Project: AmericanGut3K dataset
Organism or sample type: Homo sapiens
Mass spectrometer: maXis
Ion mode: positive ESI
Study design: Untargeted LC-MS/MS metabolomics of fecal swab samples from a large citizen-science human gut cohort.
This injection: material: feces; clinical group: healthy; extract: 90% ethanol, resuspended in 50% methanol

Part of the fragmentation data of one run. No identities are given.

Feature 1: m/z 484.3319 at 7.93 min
Top (over 60%): 311.2940
Mid (5 to 25%): 133.0843; 185.1366; 254.1393; 265.1692; 267.2666; 421.2401; 482.3458
Low (up to 5%): 312.2947; 313.3002; 481.2557

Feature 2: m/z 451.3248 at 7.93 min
Top (over 60%): 311.2923
High (25 to 60%): 89.0578
Mid (5 to 25%): 80.9719; 81.0699; 85.1025; 87.0426; 98.9820; 99.1136; 124.0823; 133.0855; 162.0749; 171.1413; 172.1440; 177.1158; 178.1179; 190.9246; 312.2965; 355.3221

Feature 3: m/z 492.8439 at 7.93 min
Top (over 60%): 311.2941
High (25 to 60%): 89.0570; 177.1185; 312.2950
Mid (5 to 25%): 117.0847; 133.0881; 155.1001; 162.0714; 210.1216; 232.1287; 265.1621; 267.2675; 311.2526; 329.9556; 353.2232; 404.2526; 419.2206; 477.3821

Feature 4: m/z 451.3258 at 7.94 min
Top (over 60%): 311.2955
Mid (5 to 25%): 85.0623; 87.0424; 89.0601; 95.0894; 99.0782; 111.1148; 120.0761; 133.0872; 168.1089; 177.1129; 221.1358; 239.1469; 267.2703; 283.1752; 312.2993; 315.1386; 431.3445

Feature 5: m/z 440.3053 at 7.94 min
Top (over 60%): 259.1096; 311.2929
High (25 to 60%): 82.0740; 89.0557; 107.0737; 188.1021; 221.1398; 236.2036; 242.9393; 279.1494; 312.3159; 420.3801; 424.1930; 438.2325; 438.5072
Mid (5 to 25%): 322.3181

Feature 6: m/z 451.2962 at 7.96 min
Top (over 60%): 311.2937
High (25 to 60%): 133.0851; 312.2976; 451.2921
Mid (5 to 25%): 87.0485; 89.0590; 109.0978; 124.0890; 177.1074; 183.1715; 199.1042; 221.1393; 227.2032; 239.1635; 244.0356; 267.2635; 313.2994; 391.1965

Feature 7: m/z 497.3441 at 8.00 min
Top (over 60%): 497.3432
Low (up to 5%): 89.0575; 98.9822; 109.1016; 140.0695; 155.0075; 163.9034; 219.1635; 231.0774; 263.2289; 311.2917; 370.1551; 396.3842; 439.3446; 494.5691; 495.2584; 495.3512; 495.7745

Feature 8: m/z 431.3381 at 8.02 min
Top (over 60%): 311.2939
High (25 to 60%): 312.2939
Mid (5 to 25%): 119.0718; 120.0809; 166.0798

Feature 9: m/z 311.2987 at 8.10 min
Top (over 60%): 81.0695; 88.0771; 309.3114
High (25 to 60%): 83.0855; 95.0821; 97.1010; 139.1111; 175.8408; 202.1942; 210.1567; 216.2632; 270.2686; 271.2904

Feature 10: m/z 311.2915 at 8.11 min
Top (over 60%): 311.2948
Low (up to 5%): 85.1010; 96.0937; 111.1193; 123.1146; 154.0990; 194.0923; 254.1035; 270.2857; 292.8926; 309.3152

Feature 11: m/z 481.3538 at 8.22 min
Top (over 60%): 481.3511
High (25 to 60%): 311.2966
Mid (5 to 25%): 87.0415; 117.0908; 137.1331; 173.9977; 180.9172; 191.1751; 195.1123; 231.7407; 312.2929; 373.0127; 393.1967; 445.4307; 446.8286; 463.0596; 478.3479; 479.3326

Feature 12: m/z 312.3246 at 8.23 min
Top (over 60%): 312.3220
Mid (5 to 25%): 145.1004; 156.1351; 203.0365; 275.2729; 292.2282
Low (up to 5%): 95.0827; 97.0956; 112.1212; 139.1071; 238.1762; 267.1422; 270.2792

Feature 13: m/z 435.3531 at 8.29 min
Top (over 60%): 98.9831
Mid (5 to 25%): 116.9949; 181.9697; 182.9952; 195.2029; 197.9763; 211.9874; 213.0007; 214.9638; 215.9836; 232.9973; 267.1634; 281.0995; 432.3844; 433.2985

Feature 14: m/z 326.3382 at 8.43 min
Top (over 60%): 284.2958
Mid (5 to 25%): 131.0855; 139.9395; 174.9866; 215.8904; 270.1339; 284.2218; 284.2543; 285.3022; 290.2845; 310.3062; 324.2593; 324.3211

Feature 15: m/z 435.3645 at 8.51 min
Top (over 60%): 98.9829
High (25 to 60%): 433.2950
Mid (5 to 25%): 98.9585; 116.9929; 157.1077; 178.1259; 179.0052; 180.9801; 194.9987; 196.8619; 198.9858; 199.9942; 214.9802; 235.1168; 247.0191; 248.0053; 270.2336; 433.3336

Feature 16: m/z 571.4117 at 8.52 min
Top (over 60%): 569.3990
High (25 to 60%): 81.0319; 173.1529; 571.4197
Mid (5 to 25%): 115.1118; 117.0889; 159.1341; 175.1295; 185.1390; 214.1566; 231.1989; 233.1772; 240.9238; 274.2194; 381.0175; 445.3053; 568.5593; 568.6060

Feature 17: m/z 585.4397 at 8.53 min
Top (over 60%): 582.4067; 585.4401
High (25 to 60%): 582.3647; 582.9014
Mid (5 to 25%): 156.0939; 175.1337; 214.1460; 227.1905; 283.2747; 293.7251; 318.2269; 345.2133; 349.9790; 551.4930; 558.0044; 558.0453; 559.0057; 583.3962

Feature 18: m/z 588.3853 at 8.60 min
Top (over 60%): 227.1991; 588.3873
Mid (5 to 25%): 87.0457; 115.0736; 117.0932; 131.0724; 133.0856; 199.1644; 228.2020; 232.1208; 255.2279; 274.1045; 309.2808; 558.0249; 585.3923; 585.9083; 586.0495; 586.4052

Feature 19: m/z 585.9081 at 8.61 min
Top (over 60%): 227.1996
Mid (5 to 25%): 87.0449; 99.0793; 115.0914; 117.0920; 175.1366; 200.1302; 211.1433; 215.1523; 218.1629; 228.2070; 244.1665; 329.1905; 521.2898; 582.3586; 582.8808; 584.3972; 585.9055

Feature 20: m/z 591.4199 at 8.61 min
Top (over 60%): 588.3939; 588.8873
High (25 to 60%): 227.1983; 589.3940
Mid (5 to 25%): 115.1117; 116.0817; 117.0934; 178.1178; 179.1754; 191.1265; 202.1418; 228.2049; 233.1790; 283.2408; 310.3099; 397.3351; 588.5595; 589.8741

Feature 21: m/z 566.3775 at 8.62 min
Top (over 60%): 227.2011
High (25 to 60%): 117.0924; 255.2359; 310.3098; 564.3988
Mid (5 to 25%): 117.0585; 123.1168; 177.1094; 200.1209; 228.2057; 242.8580; 279.1902; 281.3007; 282.2749; 283.2862; 311.2888; 312.3053; 382.4236

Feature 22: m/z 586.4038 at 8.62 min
Top (over 60%): 227.1974
High (25 to 60%): 228.2064
Mid (5 to 25%): 81.0688; 86.0586; 95.0852; 101.0955; 103.0377; 117.0896; 173.1515; 175.0949; 183.1743; 186.1231; 214.1457; 239.2273; 475.9842; 538.0072; 583.4123; 583.4523

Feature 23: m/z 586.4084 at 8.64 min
Top (over 60%): 227.2012
High (25 to 60%): 108.0871; 115.1107; 117.0555; 117.0907; 233.1743; 245.1833; 248.1827; 249.9846; 283.2611; 308.7078; 371.9753; 546.2587; 582.8889; 583.3819
Mid (5 to 25%): 89.9925; 99.0779; 154.0828

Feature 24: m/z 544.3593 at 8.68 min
Top (over 60%): 544.3588
High (25 to 60%): 227.1984
Mid (5 to 25%): 81.0287; 87.0420; 159.1402; 183.1720; 190.9794; 199.1647; 228.2067; 233.1734; 255.2471; 267.2894; 378.3302; 399.2456; 436.2849; 438.2835; 512.9893; 541.5392

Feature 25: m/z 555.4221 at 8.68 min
Top (over 60%): 555.4266
High (25 to 60%): 227.1992
Mid (5 to 25%): 87.0425; 104.0729; 177.0516; 190.8990; 221.1352; 239.0000; 255.2258; 261.2615; 284.2807; 313.2751; 323.2213; 503.2778; 552.5155; 553.2418; 553.3438; 553.8502

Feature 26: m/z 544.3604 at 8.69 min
Top (over 60%): 544.3625
Mid (5 to 25%): 95.0850; 101.0620; 115.0685; 117.0887; 157.1036; 159.0803; 177.1148; 185.1557; 186.1214; 197.1103; 227.2022; 473.2653; 516.8326; 525.3556; 538.1954; 541.5354; 542.3837

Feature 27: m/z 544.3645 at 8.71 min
Top (over 60%): 544.3604
Mid (5 to 25%): 81.0697; 175.1305; 227.2045; 306.1048; 313.1219; 457.2751; 481.1664; 488.3773; 525.3519

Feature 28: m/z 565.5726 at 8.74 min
Top (over 60%): 282.2790; 565.5670
High (25 to 60%): 281.2951; 310.3078
Mid (5 to 25%): 117.0893; 161.1119; 163.1482; 185.1145; 221.1459; 283.2932; 299.3028; 309.3300; 311.3033; 327.3353; 435.2443; 438.4346; 562.3215; 563.3532

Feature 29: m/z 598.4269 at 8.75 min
Top (over 60%): 87.0428; 173.1508; 185.1357
High (25 to 60%): 77.0607; 99.0815; 115.0735; 115.1110; 117.0923; 155.0674; 175.1339; 200.1179; 214.1529; 247.1976; 272.1894; 323.2454; 360.2353; 399.2506; 595.0804

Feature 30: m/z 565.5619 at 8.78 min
Top (over 60%): 565.5651
High (25 to 60%): 282.2768; 310.3094
Mid (5 to 25%): 99.0766; 175.1316; 184.0525; 200.0526; 215.1778; 218.1882; 233.1582; 281.2930; 283.2829; 299.3084; 309.3193; 311.3170; 562.3234; 563.3231; 563.3699

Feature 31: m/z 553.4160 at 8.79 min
Top (over 60%): 553.4098
Mid (5 to 25%): 87.0448; 99.0799; 108.0838; 117.0931; 133.0866; 165.1660; 175.1311; 185.1544; 190.8994; 231.1766; 282.2795; 283.1991; 313.2888; 332.9985; 384.7289; 507.3856; 551.3596

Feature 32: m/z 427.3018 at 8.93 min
Top (over 60%): 427.3038
Mid (5 to 25%): 83.0853; 117.0905; 133.0968; 137.0573; 151.0926; 175.1330; 203.0823; 227.1621; 233.1533; 241.1460; 386.2137; 424.4933
Low (up to 5%): 137.1291; 231.0600; 384.7333; 394.2442; 405.0684

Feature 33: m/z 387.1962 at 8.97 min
Top (over 60%): 387.1958
High (25 to 60%): 385.2552
Mid (5 to 25%): 80.9467; 133.1046; 159.1371; 205.1989; 325.2504; 338.3574; 339.3454; 341.1926; 385.1936
Low (up to 5%): 191.1256; 283.1391; 369.0605; 385.1465; 385.3851

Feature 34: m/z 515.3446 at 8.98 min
Top (over 60%): 308.8444; 512.5010
High (25 to 60%): 190.9126; 207.0508; 230.2420; 258.1366; 283.2587; 359.2083; 363.2211; 415.0336; 471.3096; 481.3608; 513.5085
Mid (5 to 25%): 281.9958; 292.8283; 398.1268; 475.2919

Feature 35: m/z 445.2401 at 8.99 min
Top (over 60%): 445.2398
High (25 to 60%): 443.2947; 443.3311
Mid (5 to 25%): 135.1017; 147.1181; 155.0978; 199.0745; 265.1667; 286.2661; 307.2964; 341.2173; 399.2240; 400.2407; 430.0931; 442.3981; 443.4117

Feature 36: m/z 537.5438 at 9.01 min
Top (over 60%): 282.2797; 537.5391
High (25 to 60%): 87.0437
Mid (5 to 25%): 155.0662; 163.0956; 177.1242; 184.8909; 198.9093; 225.0413; 281.2897; 283.2787; 284.2831; 285.0075; 299.3015; 311.2913; 371.1199; 517.2708; 535.3258

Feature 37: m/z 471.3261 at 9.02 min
Top (over 60%): 471.3285
Mid (5 to 25%): 89.0629; 123.1202; 171.0126; 186.1586; 282.2635; 314.2887; 363.1729; 428.2745; 429.0458; 451.0570; 453.2437; 469.2671; 469.3123

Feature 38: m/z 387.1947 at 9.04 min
Top (over 60%): 387.1962
High (25 to 60%): 385.2525
Mid (5 to 25%): 126.0974; 167.0532; 205.1952; 223.0659; 225.0434; 299.0604; 337.2359; 337.7219; 339.3454; 341.1908; 341.3479; 385.3004
Low (up to 5%): 245.1196; 280.2679; 384.6933

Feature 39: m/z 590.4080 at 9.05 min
Top (over 60%): 587.5497
High (25 to 60%): 588.5499
Mid (5 to 25%): 87.0448; 117.0901; 118.0784; 267.2195; 310.3090; 560.3855; 587.3968; 587.4832; 588.3174
Low (up to 5%): 115.0713; 159.1044; 181.9514; 186.1208; 530.9749; 555.4192; 588.4337

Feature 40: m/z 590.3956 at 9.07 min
Top (over 60%): 587.5474
High (25 to 60%): 588.5557
Mid (5 to 25%): 175.1313; 310.3080; 587.3237; 588.3828; 588.4436; 590.4031
Low (up to 5%): 85.1018; 299.1422; 531.2395; 587.4025

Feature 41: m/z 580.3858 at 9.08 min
Top (over 60%): 580.3860
High (25 to 60%): 81.0296; 117.0895; 577.9128
Mid (5 to 25%): 101.0993; 118.0934; 173.1547; 186.1247; 227.1997; 244.1677; 273.1809; 280.2694; 281.2987; 324.2891; 325.2945; 369.7112; 372.3474; 380.2496

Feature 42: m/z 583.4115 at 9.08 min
Top (over 60%): 580.3819; 580.8917
High (25 to 60%): 186.1223; 282.2784; 531.2565; 581.3906
Mid (5 to 25%): 99.0815; 233.1737; 272.1776; 280.2494; 283.2868; 291.2131; 300.3286; 331.2193; 342.2172; 351.8982; 487.3291; 531.3032

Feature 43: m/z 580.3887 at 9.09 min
Top (over 60%): 580.3881
Mid (5 to 25%): 117.0900; 166.1325; 175.1303; 185.8792; 186.1205; 215.1451; 234.1804; 255.2364; 265.0661; 273.1963; 295.2768; 297.2948; 325.2838; 414.9734; 429.2805; 535.2977; 578.4148

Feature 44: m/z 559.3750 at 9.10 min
Top (over 60%): 559.3750
Mid (5 to 25%): 87.0413; 90.9811; 95.0819; 140.9364; 190.9019; 208.9078; 255.2302; 282.2773; 310.3122; 349.0266; 365.7984; 371.2290; 434.0650; 554.3722; 556.5420; 556.8941; 557.5444

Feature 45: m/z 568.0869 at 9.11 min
Top (over 60%): 282.2788; 310.3102; 565.5668
High (25 to 60%): 566.5693
Mid (5 to 25%): 117.0902; 281.2932; 283.2813; 299.3037; 309.3264; 311.3122; 327.3369
Low (up to 5%): 300.3072; 328.3341

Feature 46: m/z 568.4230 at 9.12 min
Top (over 60%): 282.2779; 310.3102; 565.5667
High (25 to 60%): 566.5701
Mid (5 to 25%): 175.1327; 233.1729; 281.2966; 283.2838; 299.3033; 309.3244; 311.3152; 327.3347
Low (up to 5%): 328.3412

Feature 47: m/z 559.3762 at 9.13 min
Top (over 60%): 559.3819
Mid (5 to 25%): 90.9768; 98.9850; 134.0968; 145.0906; 163.1370; 173.0747; 190.9112; 202.1332; 258.8882; 310.3116; 314.2712; 365.3429; 384.2256; 469.3058; 496.8183; 516.3203; 557.3583

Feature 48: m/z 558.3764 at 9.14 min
Top (over 60%): 124.0844; 558.3712
High (25 to 60%): 87.0399; 175.1339; 357.2752
Mid (5 to 25%): 81.0293; 120.0636; 161.0627; 190.9019; 222.9729; 233.1509; 312.9429; 353.0549; 357.0707; 389.0808; 483.3302; 493.3887; 524.5024

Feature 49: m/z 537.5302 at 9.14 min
Top (over 60%): 282.2786
High (25 to 60%): 283.2791
Mid (5 to 25%): 87.0421; 198.9103; 199.0306; 211.1466; 229.2558; 256.2146; 284.8127; 285.0039; 299.3055; 300.3046; 311.1761; 311.2966; 371.0954; 381.3310; 413.1798; 535.3165

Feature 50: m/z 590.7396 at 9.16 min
Top (over 60%): 587.5514; 588.5531
High (25 to 60%): 310.3058; 590.7382
Mid (5 to 25%): 81.0305; 87.0426; 117.0991; 159.0970; 291.2188; 299.0518; 327.3387; 380.2563; 425.3120; 469.2681; 587.7709; 588.4017; 588.6943; 588.8815

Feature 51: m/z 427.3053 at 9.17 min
Top (over 60%): 427.3015
Mid (5 to 25%): 167.0801; 175.1296; 189.1219; 207.1025; 249.1439; 409.2970; 424.2523; 425.0671
Low (up to 5%): 165.0855; 311.2888; 425.2860

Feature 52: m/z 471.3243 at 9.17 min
Top (over 60%): 471.3287
Mid (5 to 25%): 80.9450; 103.0405; 123.0780; 237.2163; 273.1874; 276.2786; 304.8369; 306.1370; 384.0850; 424.7317; 469.3303; 469.3924
Low (up to 5%): 95.0851; 203.1566; 256.0884; 411.2786; 469.2493

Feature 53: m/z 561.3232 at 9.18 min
Top (over 60%): 282.2794; 310.3114
High (25 to 60%): 559.3823; 561.3262
Mid (5 to 25%): 124.0854; 125.0860; 177.1126; 227.2043; 281.2930; 299.3034; 309.3285; 311.3131; 327.3325; 558.8701; 559.5187
Low (up to 5%): 143.1104; 217.1962; 447.9212

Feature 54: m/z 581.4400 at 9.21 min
Top (over 60%): 581.4464
High (25 to 60%): 81.0300
Mid (5 to 25%): 83.0849; 109.0883; 183.1042; 201.9936; 238.9687; 252.9956; 263.2371; 296.2485; 297.2090; 310.3122; 443.2554; 447.2893; 505.3271; 579.2415; 579.3203; 579.5447

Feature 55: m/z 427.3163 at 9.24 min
Top (over 60%): 425.2999
High (25 to 60%): 100.0784; 121.1003; 163.1107; 179.1033; 201.2087; 204.1188; 247.1780; 319.2898; 345.0883; 367.1695; 369.2307; 380.3012; 382.7347; 408.3817; 409.6570

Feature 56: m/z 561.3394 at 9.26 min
Top (over 60%): 282.2784; 310.3076; 559.3832
High (25 to 60%): 559.5171
Mid (5 to 25%): 124.0407; 124.0820; 149.0613; 149.1222; 162.8992; 278.2470; 281.2835; 299.3020; 309.3295; 310.2281; 327.3426; 393.2009; 515.3118; 559.0541

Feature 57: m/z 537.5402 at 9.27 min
Top (over 60%): 282.2784
High (25 to 60%): 281.2961
Mid (5 to 25%): 88.0466; 121.1010; 203.1317; 261.1695; 264.2610; 284.2887; 299.3070; 311.3001; 330.1954; 330.2596; 333.2537; 477.2619; 499.2645; 502.1389; 520.4919; 535.3403

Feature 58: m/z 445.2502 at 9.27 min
Top (over 60%): 443.3334
High (25 to 60%): 399.2285; 443.2984
Mid (5 to 25%): 97.1056; 140.9729; 191.8971; 240.8860; 277.2958; 295.0129; 427.3649; 429.0865

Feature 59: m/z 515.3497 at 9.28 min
Top (over 60%): 208.9053
High (25 to 60%): 98.9854; 158.9655; 159.0667; 190.8965; 207.0970; 227.2046; 265.2650; 283.2657; 287.1478; 290.8324; 353.1794; 434.6616; 435.3678; 447.2027; 457.4754; 477.4490; 513.3430

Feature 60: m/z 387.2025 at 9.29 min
Top (over 60%): 387.2002
High (25 to 60%): 385.2609
Mid (5 to 25%): 83.0788; 133.0439; 135.0726; 177.1178; 241.1738; 297.3323; 329.1152; 338.3282; 339.3436; 341.1939; 359.0212; 367.3408; 385.2939
Low (up to 5%): 89.0554; 113.0399; 371.2232
